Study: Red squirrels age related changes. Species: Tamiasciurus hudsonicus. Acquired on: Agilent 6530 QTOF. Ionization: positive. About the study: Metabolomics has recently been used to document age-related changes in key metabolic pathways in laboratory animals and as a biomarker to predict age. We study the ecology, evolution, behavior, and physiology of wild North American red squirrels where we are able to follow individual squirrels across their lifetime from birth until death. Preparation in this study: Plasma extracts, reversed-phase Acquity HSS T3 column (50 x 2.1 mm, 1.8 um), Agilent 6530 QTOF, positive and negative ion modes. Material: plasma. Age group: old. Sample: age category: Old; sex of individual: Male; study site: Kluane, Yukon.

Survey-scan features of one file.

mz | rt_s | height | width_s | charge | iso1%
235.132 | 910 | 1.8e4 | 4 | - | -
475.235 | 913 | 2.0e4 | 6 | 1 | 30
135.058 | 913 | 2.6e4 | 6 | - | -
253.142 | 914 | 7.5e5 | 6 | 1 | 12
213.149 | 914 | 3.3e5 | 5 | 1 | 12
155.571 | 914 | 6.2e4 | 6 | 2 | 16
231.160 | 914 | 5.7e4 | 5 | 1 | 13
250.134 | 914 | 5.2e4 | 4 | 2 | 27
248.186 | 914 | 3.4e4 | 6 | 1 | 14
315.113 | 914 | 3.0e4 | 6 | - | -
499.260 | 914 | 2.8e4 | 4 | 1 | 28
483.295 | 914 | 2.7e4 | 4 | 1 | 26
158.154 | 927 | 2.1e4 | 6 | 1 | 14
328.249 | 930 | 6.0e4 | 5 | 1 | 21
365.233 | 936 | 2.1e4 | 5 | 1 | 24
387.216 | 936 | 5.4e4 | 5 | 1 | 24
515.286 | 937 | 3.1e4 | 5 | 1 | 29
337.238 | 943 | 4.4e4 | 5 | 1 | 22
179.107 | 943 | 4.4e4 | 6 | 1 | 15
535.252 | 943 | 3.5e4 | 6 | 1 | 30
513.270 | 943 | 2.3e4 | 10 | 1 | 32
387.215 | 947 | 9.9e4 | 6 | 1 | 22
365.233 | 948 | 2.8e4 | 5 | 1 | 24
274.184 | 956 | 5.6e4 | 5 | 1 | 17
387.216 | 958 | 2.5e4 | 5 | 1 | 26
266.173 | 961 | 6.7e4 | 5 | 1 | 16
244.191 | 961 | 4.4e4 | 5 | 1 | 16
226.181 | 961 | 3.0e4 | 5 | 1 | 17
519.257 | 961 | 2.0e4 | 5 | 1 | 32
479.265 | 961 | 3.2e4 | 6 | 1 | 29
303.232 | 961 | 2.2e4 | 6 | 1 | 22
277.142 | 967 | 2.0e4 | 5 | 1 | 14
223.132 | 967 | 1.8e4 | 7 | 1 | 18
237.147 | 970 | 3.1e4 | 6 | 1 | 15
535.252 | 972 | 4.1e4 | 5 | 1 | 30
463.270 | 973 | 3.2e4 | 5 | 1 | 28
521.272 | 973 | 2.8e4 | 5 | 1 | 29
319.246 | 973 | 2.0e4 | 5 | - | -
228.196 | 979 | 3.0e4 | 6 | 1 | 14
282.204 | 979 | 2.8e4 | 6 | 1 | 20
